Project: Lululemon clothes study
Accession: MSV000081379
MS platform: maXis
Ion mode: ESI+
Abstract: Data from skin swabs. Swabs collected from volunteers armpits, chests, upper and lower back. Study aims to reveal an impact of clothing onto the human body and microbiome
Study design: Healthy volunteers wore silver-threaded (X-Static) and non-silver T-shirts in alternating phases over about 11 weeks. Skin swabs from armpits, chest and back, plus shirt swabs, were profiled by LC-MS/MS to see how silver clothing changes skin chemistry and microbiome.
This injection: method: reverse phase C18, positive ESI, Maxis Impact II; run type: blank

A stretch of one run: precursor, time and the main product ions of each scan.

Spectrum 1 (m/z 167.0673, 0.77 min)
{"msms": {"84.964": 12, "102.968": 18, "133.028": 14, "149.028": 18, "156.112": 23, "157.014": 30, "167.069": 100}}

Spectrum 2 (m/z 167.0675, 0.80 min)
{"msms": {"87.049": 30, "97.066": 30, "102.966": 24, "103.053": 20, "109.062": 7, "109.097": 25, "138.985": 27, "139.060": 18, "144.957": 20, "167.067": 100}}

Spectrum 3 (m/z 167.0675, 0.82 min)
{"msms": {"109.108": 38, "113.961": 14, "121.103": 27, "141.064": 18, "149.079": 24, "149.103": 25, "163.078": 20, "167.067": 100}}

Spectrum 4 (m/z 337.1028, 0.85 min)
{"msms": {"87.046": 67, "181.039": 77, "181.058": 69, "215.027": 62, "216.141": 90, "240.936": 100, "244.059": 67, "268.975": 82, "311.045": 85, "335.184": 69}}

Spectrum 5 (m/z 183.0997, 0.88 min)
{"msms": {"102.091": 27, "125.047": 27, "142.986": 27, "148.975": 27, "155.111": 23, "165.071": 22, "165.098": 30, "176.021": 22, "177.981": 34, "183.098": 100}}

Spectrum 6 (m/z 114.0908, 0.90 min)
{"msms": {"85.062": 14, "114.091": 100}}

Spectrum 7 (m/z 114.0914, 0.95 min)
{"msms": {"114.011": 26, "114.064": 19, "114.091": 100}}

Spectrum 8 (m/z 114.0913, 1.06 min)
{"msms": {"96.079": 21, "114.093": 100}}

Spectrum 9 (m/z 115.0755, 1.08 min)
{"msms": {"97.068": 85, "115.075": 100}}

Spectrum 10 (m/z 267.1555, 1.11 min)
{"msms": {"100.085": 33, "116.074": 24, "197.103": 20, "203.041": 23, "206.020": 19, "209.078": 21, "213.106": 33, "215.050": 19, "219.093": 26, "267.156": 100}}

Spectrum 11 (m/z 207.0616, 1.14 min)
{"msms": {"123.078": 19, "137.102": 19, "143.993": 26, "145.101": 26, "153.091": 25, "159.977": 31, "171.070": 20, "188.149": 22, "189.051": 19, "207.062": 100}}

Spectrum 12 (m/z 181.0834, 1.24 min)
{"msms": {"109.058": 12, "123.042": 11, "123.078": 11, "139.152": 13, "141.945": 16, "145.036": 11, "159.971": 25, "162.075": 11, "177.981": 12, "181.082": 100}}

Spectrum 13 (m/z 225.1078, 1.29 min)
{"msms": {"99.046": 21, "105.034": 28, "105.071": 29, "122.095": 22, "125.022": 21, "127.117": 21, "149.135": 22, "173.129": 25, "183.103": 42, "225.110": 100}}

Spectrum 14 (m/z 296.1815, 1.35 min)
{"msms": {"114.090": 19, "165.027": 17, "183.100": 100, "184.058": 20, "184.101": 22, "184.129": 19, "227.019": 14, "233.084": 14, "271.010": 15, "284.064": 14}}

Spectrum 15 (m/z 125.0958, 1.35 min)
{"msms": {"107.087": 22, "125.096": 100}}

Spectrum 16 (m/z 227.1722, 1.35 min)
{"msms": {"96.056": 21, "114.092": 100, "114.127": 19, "115.092": 27, "151.060": 23, "167.069": 18, "191.058": 19, "191.141": 23, "209.154": 17, "227.170": 24}}

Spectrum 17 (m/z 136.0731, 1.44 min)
{"msms": {"135.106": 18, "136.073": 100, "136.122": 18}}

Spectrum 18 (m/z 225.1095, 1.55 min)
{"msms": {"99.036": 24, "99.081": 19, "114.091": 18, "127.074": 17, "149.055": 20, "167.188": 18, "207.131": 17, "209.082": 27, "212.047": 17, "225.109": 100}}

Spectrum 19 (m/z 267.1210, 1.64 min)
{"msms": {"105.032": 49, "143.105": 61, "150.026": 84, "161.057": 49, "184.095": 73, "230.147": 94, "231.127": 51, "248.167": 57, "249.153": 41, "267.121": 100}}

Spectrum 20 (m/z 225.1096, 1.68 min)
{"msms": {"97.064": 57, "99.044": 94, "116.076": 57, "120.092": 91, "141.957": 100, "144.062": 80, "173.050": 51, "190.970": 57, "207.062": 77, "207.100": 74}}

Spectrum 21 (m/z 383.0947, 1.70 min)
{"msms": {"181.055": 17, "181.080": 20, "215.061": 19, "223.084": 17, "225.108": 23, "227.166": 18, "285.068": 18, "287.093": 29, "364.128": 17, "383.094": 100}}

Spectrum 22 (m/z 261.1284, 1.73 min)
{"msms": {"93.070": 32, "119.090": 28, "137.055": 32, "157.054": 30, "167.110": 23, "201.161": 25, "214.029": 25, "225.152": 22, "245.136": 22, "261.132": 100}}

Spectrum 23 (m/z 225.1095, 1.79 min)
{"msms": {"97.992": 18, "101.055": 16, "112.086": 14, "151.075": 13, "157.086": 11, "207.108": 17, "207.141": 16, "209.087": 14, "209.153": 12, "225.111": 100}}

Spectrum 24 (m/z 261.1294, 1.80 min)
{"msms": {"155.061": 14, "171.119": 14, "189.087": 12, "204.964": 14, "209.112": 17, "214.058": 14, "214.148": 13, "226.165": 12, "243.048": 13, "261.130": 100}}

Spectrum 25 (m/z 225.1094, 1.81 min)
{"msms": {"99.041": 13, "139.074": 13, "149.130": 12, "151.116": 13, "206.066": 11, "207.097": 12, "209.157": 11, "215.018": 14, "221.028": 12, "225.108": 100}}

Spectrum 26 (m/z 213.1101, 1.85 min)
{"msms": {"134.069": 17, "151.077": 20, "169.084": 35, "170.090": 20, "177.091": 41, "183.054": 21, "185.078": 24, "193.095": 29, "195.154": 31, "213.108": 100}}

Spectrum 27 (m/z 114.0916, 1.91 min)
{"msms": {"82.015": 6, "97.062": 10, "114.093": 100}}

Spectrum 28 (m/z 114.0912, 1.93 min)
{"msms": {"96.085": 6, "114.092": 100}}

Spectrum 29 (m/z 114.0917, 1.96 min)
{"msms": {"97.072": 27, "114.092": 100}}

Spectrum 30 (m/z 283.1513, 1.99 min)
{"msms": {"84.044": 17, "137.071": 20, "155.074": 15, "194.098": 17, "203.033": 20, "223.093": 20, "244.027": 23, "264.159": 18, "265.157": 17, "283.149": 100}}
